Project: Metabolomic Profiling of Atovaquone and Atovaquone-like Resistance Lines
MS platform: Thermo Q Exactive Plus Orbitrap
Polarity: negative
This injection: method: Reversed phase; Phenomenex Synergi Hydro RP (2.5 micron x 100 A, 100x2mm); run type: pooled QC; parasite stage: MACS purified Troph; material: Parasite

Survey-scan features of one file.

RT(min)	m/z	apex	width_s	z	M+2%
1.15	692.051	9.1e4	3	-	-
1.16	336.186	1.6e5	2	1	-
1.18	141.034	2.6e5	7	-	-
1.19	377.055	1.8e5	2	-	-
1.19	238.031	1.5e5	3	-	-
1.19	647.107	1.4e5	2	-	-
1.19	663.080	1.1e5	2	-	-
1.19	257.075	1.1e5	3	-	-
1.19	320.034	1.0e5	3	-	-
1.19	473.074	1.0e5	2	-	-
1.19	459.058	9.9e4	2	-	-
1.19	745.083	8.9e4	2	-	-
1.20	156.028	6.3e5	3	-	-
1.20	417.071	4.2e5	3	1	-
1.20	499.074	3.2e5	2	1	-
1.20	565.103	3.0e5	3	-	-
1.20	295.052	3.0e5	3	-	-
1.20	391.071	2.7e5	3	-	-
1.20	268.041	2.6e5	3	-	-
1.20	581.077	2.0e5	2	-	-
1.20	350.044	1.8e5	3	-	-
1.20	156.103	1.7e5	6	-	-
1.20	193.065	1.6e5	5	-	-
1.20	252.046	1.6e5	2	-	-
1.20	243.038	1.4e5	3	-	-
1.20	368.229	1.3e5	3	-	-
1.20	407.045	1.0e5	3	-	-
1.20	282.057	1.0e5	2	-	-
1.20	334.049	9.4e4	2	-	-
1.21	113.036	6.5e5	4	-	-
1.21	364.116	6.5e5	3	1	-
1.21	391.127	5.9e5	3	1	-
1.21	88.040	5.3e5	4	-	-
1.21	323.096	5.3e5	2	-	-
1.21	316.116	4.4e5	7	1	-
1.21	175.072	3.8e5	4	-	-
1.21	579.175	3.5e5	3	-	-
1.21	321.080	3.4e5	3	1	-
1.21	272.086	2.7e5	2	-	-
1.21	348.121	2.4e5	3	-	-
1.21	214.048	2.4e5	6	-	-
1.21	334.105	2.3e5	3	-	-
1.21	128.035	2.1e5	7	-	-
1.21	299.097	2.0e5	2	-	-
1.21	487.145	1.9e5	2	-	-
1.21	89.024	1.8e5	3	-	-
1.21	661.178	1.8e5	2	-	-
1.21	119.035	1.7e5	2	-	-
1.21	313.113	1.6e5	3	-	-
1.21	263.075	1.3e5	2	-	-
1.21	205.083	1.3e5	4	-	-
1.21	258.070	1.3e5	2	-	-
1.21	242.075	1.2e5	2	-	-
1.21	212.054	1.1e5	2	-	-
1.21	228.099	1.0e5	6	-	-
1.21	305.079	9.7e4	2	-	-
1.21	95.025	9.5e4	4	-	-
1.21	473.129	9.0e4	2	-	-
1.22	298.114	5.8e5	3	-	-
1.22	311.109	3.6e5	3	-	-
1.22	378.131	3.1e5	3	-	-
1.22	256.103	3.0e5	2	-	-
1.22	268.103	3.0e5	2	-	-
1.22	185.093	2.8e5	6	1	-
1.22	114.019	2.0e5	5	-	-
1.22	254.088	1.4e5	3	-	-
1.22	665.223	1.4e5	3	-	-
1.22	146.059	1.1e5	5	-	-
1.22	421.116	1.0e5	4	-	-
1.22	595.149	9.1e4	3	-	-
1.23	513.145	5.4e5	3	1	14
1.23	757.253	2.6e5	3	1	-
1.23	367.172	2.5e5	4	-	-
1.23	312.130	1.8e5	7	-	-
1.23	357.151	1.1e5	3	-	-
1.23	392.161	1.0e5	3	-	-
1.23	291.131	9.9e4	3	-	-
1.24	116.928	5.6e5	4	-	-
1.24	215.104	4.4e5	8	-	-
1.24	127.051	3.2e5	7	-	-
1.24	237.040	1.1e5	6	-	-
1.24	237.141	1.0e5	3	-	-
1.24	237.144	9.2e4	3	-	-
1.24	452.147	8.7e4	5	-	-
1.25	237.128	5.9e5	7	-	-
1.25	237.052	3.7e5	6	-	-
1.25	237.135	1.8e5	7	-	-
1.25	397.182	1.5e5	5	-	-
1.25	478.198	9.7e4	5	-	-
1.25	419.079	9.4e4	6	-	-
1.26	236.572	1.3e5	8	-	-
1.27	494.194	3.1e5	6	-	-
1.28	104.035	5.3e5	3	-	-
1.28	161.045	4.9e5	7	1	-
1.28	119.035	4.5e5	6	-	-
1.28	113.024	4.2e5	6	-	-
1.28	143.035	3.4e5	8	-	-
1.28	240.080	3.0e5	10	-	-
1.28	101.024	2.9e5	3	-	-
1.28	361.135	1.6e5	7	1	-
1.28	310.114	1.2e5	5	-	-
1.28	507.186	1.0e5	6	-	-
1.28	368.149	9.7e4	7	-	-
1.28	93.971	9.2e4	6	-	-
1.29	657.269	2.7e5	5	1	-
1.29	337.017	1.8e5	12	-	-
1.30	89.024	4.2e5	8	-	-
1.30	363.151	1.9e5	4	-	-
1.30	131.035	1.1e5	11	-	-
1.33	616.209	6.1e5	5	1	12
1.33	237.055	3.7e5	8	-	-
1.33	419.086	1.2e5	7	-	-
1.33	181.048	1.0e5	7	-	-
1.33	237.158	9.4e4	6	-	-
1.34	602.236	5.7e5	6	1	-
1.34	600.220	2.0e5	6	1	-
1.34	422.153	2.0e5	7	-	-
1.34	149.045	1.6e5	16	-	-
1.34	237.126	1.6e5	8	-	-
1.34	799.275	1.1e5	8	-	-
1.34	422.162	8.6e4	8	-	-
1.35	119.035	3.0e5	6	-	-
1.35	328.128	2.5e5	9	-	-
1.35	117.929	1.5e5	6	-	-
1.35	364.138	1.0e5	8	-	-
1.36	422.143	4.0e5	6	1	-
1.36	226.145	1.8e5	2	-	-
1.37	286.081	1.6e5	10	-	-
1.37	122.985	9.8e4	3	-	-
1.38	561.176	5.3e5	8	1	4
1.38	183.076	3.5e5	7	-	-
1.38	141.015	2.6e5	5	-	-
1.38	294.119	2.1e5	9	-	-
1.38	505.157	1.3e5	6	1	-
1.38	142.016	1.1e5	11	-	-
1.38	426.149	8.6e4	8	-	-
1.39	89.024	2.3e5	9	-	-
1.40	387.144	2.9e5	7	1	-
1.40	603.223	2.5e5	9	-	-
1.41	281.031	6.3e5	8	1	-
1.41	272.090	5.7e5	9	-	-
1.41	297.122	3.8e5	6	1	-
1.41	371.136	2.2e5	7	-	-
1.41	400.092	2.2e5	14	-	-
1.41	170.022	2.2e5	11	-	-
1.41	228.064	1.9e5	12	-	-
1.41	506.143	1.5e5	7	1	-
1.41	464.096	1.5e5	8	-	-
1.41	653.282	1.5e5	7	1	-
1.41	502.160	1.4e5	11	1	-
1.41	203.104	1.0e5	6	-	-
1.41	744.242	9.3e4	6	1	-
1.41	400.176	8.7e4	5	-	-
1.42	131.046	3.5e5	8	-	-
1.42	215.033	1.8e5	11	-	-
1.42	244.129	1.4e5	6	1	-
1.42	399.198	1.2e5	5	-	-
1.42	270.111	1.0e5	13	-	-
1.43	281.105	2.2e5	5	1	-
1.43	196.059	1.4e5	9	-	-
1.43	218.035	1.0e5	16	-	-
1.44	217.119	5.6e5	5	1	-
1.44	373.165	4.7e5	7	1	5
1.44	191.073	2.4e5	5	-	-
1.44	227.077	1.2e5	7	-	-
1.44	285.119	9.6e4	5	-	-
1.44	303.013	8.8e4	7	-	-
1.45	250.129	2.0e5	5	1	-
1.45	405.081	1.3e5	8	-	-
1.45	154.062	1.3e5	11	-	-
1.45	154.027	1.1e5	11	-	-
1.45	369.188	9.7e4	4	1	-
1.46	278.124	1.8e5	5	1	-
1.49	187.109	4.0e5	6	1	-
1.50	222.015	5.3e5	10	-	-
1.50	324.083	4.1e5	10	-	-
1.50	304.018	1.0e5	7	-	-
1.51	171.043	1.7e5	6	-	-
1.51	316.151	1.2e5	4	-	-
1.51	401.097	9.8e4	10	-	-
1.52	209.066	3.6e5	8	1	-
1.53	199.038	3.3e5	6	1	28
1.53	283.104	1.8e5	5	1	-
1.53	304.080	1.3e5	7	-	-
1.53	526.172	1.2e5	5	-	-
1.54	229.083	1.0e5	7	-	-
1.55	381.141	1.2e5	6	-	-
1.56	279.072	2.4e5	6	-	-
1.57	296.135	5.4e5	6	1	-
1.57	376.152	3.5e5	6	1	5
1.57	276.109	1.1e5	5	1	-
1.58	212.059	2.9e5	5	-	-
1.58	214.049	2.9e5	7	1	8
1.58	337.136	1.8e5	5	1	-
1.58	402.199	1.5e5	6	1	-
1.58	271.106	1.3e5	4	-	-
1.58	208.119	1.3e5	6	-	-
1.58	174.030	1.2e5	5	-	-
1.58	279.156	8.7e4	5	-	-
1.59	280.078	3.0e5	7	1	-
1.59	271.022	3.0e5	10	1	-
1.59	193.071	1.5e5	8	-	-
1.59	274.061	1.4e5	6	-	-
1.59	184.059	9.3e4	7	-	-
1.60	211.001	4.7e5	10	1	-
1.60	393.070	1.3e5	10	1	-
1.62	282.156	1.8e5	5	1	-
1.66	162.077	3.8e5	112	-	-
1.66	267.132	3.2e5	4	1	-
1.66	148.061	2.6e5	110	-	-
1.66	291.073	9.8e4	6	-	-
1.67	279.132	3.4e5	4	1	-
1.67	311.138	3.2e5	6	1	-
1.67	310.151	2.0e5	10	1	-
1.67	226.049	1.9e5	7	1	8
1.67	224.059	1.8e5	6	-	-
1.67	388.152	1.4e5	6	1	-
1.67	308.135	1.0e5	6	1	-
1.67	220.119	9.7e4	6	-	-
1.68	286.061	1.3e5	7	1	-
1.68	186.030	8.9e4	6	-	-
1.69	292.078	2.6e5	7	1	-
1.70	222.098	1.4e5	112	-	-
1.71	294.156	1.6e5	7	1	-
1.74	247.049	2.3e5	21	-	-
1.75	201.053	9.5e4	7	-	-
1.75	211.082	8.9e4	6	-	-
1.78	173.093	6.7e5	7	1	-
1.78	213.124	2.4e5	9	1	-
1.78	255.096	9.9e4	6	-	-
1.79	127.001	2.0e5	48	-	-
1.81	305.023	2.6e5	14	-	-
1.84	169.048	2.4e5	30	-	-
1.84	238.994	9.9e4	28	-	-
1.87	177.077	1.2e5	6	-	-
1.91	306.033	1.3e5	7	1	-
1.91	331.110	8.6e4	7	-	-
1.92	96.970	3.1e5	30	-	-
1.92	244.031	1.7e5	6	-	-
1.92	330.123	1.0e5	6	1	-
1.92	287.961	1.0e5	6	1	-
1.93	319.077	2.6e5	5	1	7
1.93	312.050	2.1e5	8	1	5
1.93	246.020	1.5e5	7	-	-
1.93	206.002	1.2e5	7	-	-
1.98	96.970	2.8e5	11	-	-
1.99	132.012	2.3e5	4	-	-
1.99	214.015	1.2e5	4	-	-
1.99	201.025	1.1e5	42	-	-
2.02	335.089	8.7e4	5	-	-
2.04	169.048	2.0e5	4	1	-
2.06	191.073	1.2e5	57	-	-
2.06	269.081	9.6e4	10	-	-
2.07	196.074	2.3e5	5	1	-
2.10	500.236	2.3e5	6	1	-
2.13	341.183	1.9e5	15	1	-
2.14	217.119	5.1e5	12	1	-
2.15	96.970	2.7e5	3	-	-
2.19	166.051	1.1e5	11	-	-
2.20	409.099	4.2e5	22	1	2
2.27	116.972	9.9e4	40	-	-
2.28	169.048	2.2e5	19	-	-
2.28	135.045	1.1e5	86	1	-
2.29	299.006	3.6e5	38	1	-
2.29	198.931	2.0e5	25	-	-
2.29	308.125	1.7e5	6	1	-
2.29	178.973	1.4e5	25	-	-
2.30	236.971	1.7e5	35	-	-
2.36	198.075	1.6e5	4	-	-
2.37	294.093	2.5e5	17	1	-
2.37	130.077	1.3e5	5	-	-
2.37	130.102	9.2e4	2	-	-
2.39	288.076	4.6e5	22	1	-
2.39	270.005	4.4e5	10	1	3
2.39	188.046	3.4e5	9	1	-
2.39	228.064	2.7e5	9	1	5
2.39	250.046	1.5e5	8	-	-
2.39	313.153	1.4e5	8	1	-
2.39	310.151	1.3e5	7	1	-
2.39	251.161	8.8e4	7	-	-
2.39	306.049	8.6e4	20	-	-
2.40	222.134	2.6e5	8	-	-
2.40	365.167	2.2e5	8	-	-
2.40	359.150	2.1e5	7	1	-
2.40	312.166	1.6e5	7	1	-
2.40	299.138	1.6e5	6	1	8
2.40	131.084	1.5e5	7	-	-
2.40	576.282	1.0e5	4	1	-
2.41	436.240	2.5e5	6	1	-
2.41	434.135	1.2e5	7	1	-
2.41	430.223	1.2e5	5	1	-
2.41	505.209	9.7e4	5	1	-
2.42	261.182	3.1e5	5	-	-
2.42	374.114	9.1e4	7	-	-
2.43	415.123	1.4e5	17	-	-
2.46	231.135	1.5e5	5	1	-
2.46	373.209	1.3e5	4	1	-
2.46	130.071	1.0e5	3	-	-
2.47	198.075	1.6e5	12	1	-
2.47	370.079	9.7e4	17	-	-
2.48	333.049	1.4e5	8	1	-
2.57	130.071	1.5e5	4	-	-
2.58	359.150	2.4e5	6	1	-
2.58	434.135	1.6e5	6	-	-
2.58	505.209	1.0e5	5	1	-
2.58	190.043	9.4e4	7	-	-
2.59	436.240	2.0e5	5	1	-
2.59	430.223	1.5e5	5	-	-
2.59	363.062	1.4e5	10	-	-
2.59	299.138	1.3e5	5	1	-
2.59	374.114	9.7e4	7	-	-
2.60	222.134	3.1e5	8	-	-
2.60	131.084	2.3e5	5	-	-
2.60	103.040	1.8e5	114	-	-
2.60	303.041	1.8e5	9	1	-
2.60	310.151	1.1e5	7	-	-
2.60	576.282	1.0e5	4	1	-
2.60	251.161	9.7e4	7	-	-
2.60	192.105	9.6e4	8	-	-
2.62	487.252	1.3e5	6	1	-
2.62	480.202	1.0e5	6	1	-
2.62	349.117	9.8e4	7	1	-
2.63	100.934	2.8e5	65	-	-
2.63	486.219	1.7e5	5	1	-
2.63	238.025	1.6e5	9	1	33
2.63	163.040	1.0e5	8	-	-
2.63	300.025	9.0e4	8	-	-
2.65	536.198	1.0e5	6	1	-
2.65	399.096	9.6e4	5	1	-
2.66	319.984	2.2e5	9	1	-
2.66	278.043	1.3e5	9	1	-
2.66	216.043	1.2e5	7	-	-
2.66	272.114	9.7e4	8	-	-
2.66	181.064	9.5e4	7	-	-
2.66	586.178	9.4e4	4	1	-
2.67	276.054	5.2e5	8	-	-
2.68	217.083	3.0e5	7	-	-
2.68	191.073	1.1e5	12	-	-
2.70	338.056	1.4e5	7	1	-
2.71	233.078	4.5e5	8	1	-
2.71	260.088	2.4e5	9	1	-
2.71	392.107	9.6e4	7	1	-
2.73	215.140	1.0e5	7	1	-
2.74	190.055	2.9e5	9	1	-
2.76	288.977	1.7e5	9	1	-
2.77	271.055	2.3e5	6	1	-
2.81	347.072	8.5e4	5	1	-
2.84	293.052	6.6e5	6	1	-
2.84	246.073	3.1e5	8	1	-
2.84	92.025	2.3e5	7	-	-
2.84	274.949	2.2e5	8	-	-
2.84	299.037	2.2e5	9	-	-
2.84	136.028	2.0e5	7	1	-
2.84	271.069	1.2e5	5	1	-
2.84	171.008	1.1e5	7	-	-
2.84	204.070	1.0e5	8	1	-
2.84	233.008	9.2e4	8	-	-
2.86	375.055	1.1e5	6	1	-
2.87	293.020	2.5e5	8	1	-
2.87	192.990	1.6e5	7	-	-
2.89	134.047	3.4e5	8	1	-
2.95	181.072	1.1e5	21	-	-
3.00	214.988	2.9e5	8	1	35
3.00	225.017	2.4e5	8	1	-
3.00	181.010	2.1e5	95	-	-
3.01	201.025	3.1e5	3	1	14
3.01	226.145	2.4e5	3	1	-
3.03	178.973	1.3e5	19	-	-
3.06	223.020	5.9e5	19	-	-
3.06	234.976	5.5e5	29	1	-
3.06	130.944	5.4e5	61	-	-
3.06	96.970	4.3e5	63	-	-
3.06	232.975	4.1e5	31	-	-
3.06	198.931	2.5e5	18	-	-
3.06	169.048	2.1e5	29	-	-
3.06	127.001	2.1e5	18	-	-
3.06	203.972	1.5e5	31	-	-
3.06	192.088	1.5e5	340	-	-
3.06	135.045	1.3e5	27	-	-
3.06	274.918	1.2e5	19	-	-
3.06	202.987	1.1e5	19	-	-
3.06	116.972	9.7e4	17	-	-
3.06	149.060	8.9e4	105	1	-
3.09	263.993	4.1e5	31	1	-
3.09	299.006	3.9e5	18	-	-
3.09	216.854	1.9e5	34	-	-
3.09	305.023	1.3e5	14	-	-
3.10	236.971	2.0e5	29	-	-
3.10	218.006	1.6e5	29	-	-
3.10	260.088	9.2e4	10	-	-
3.14	207.967	3.9e5	47	1	-
3.14	291.989	3.9e5	36	1	-
3.14	158.118	1.1e5	87	-	-
3.14	395.191	1.0e5	6	1	-
3.15	156.103	2.6e5	127	-	-
3.15	191.073	8.8e4	9	-	-
3.16	250.031	3.5e5	4	1	-
3.16	412.220	2.9e5	5	1	-
3.16	141.092	2.3e5	116	-	-
3.16	300.120	1.8e5	9	1	-
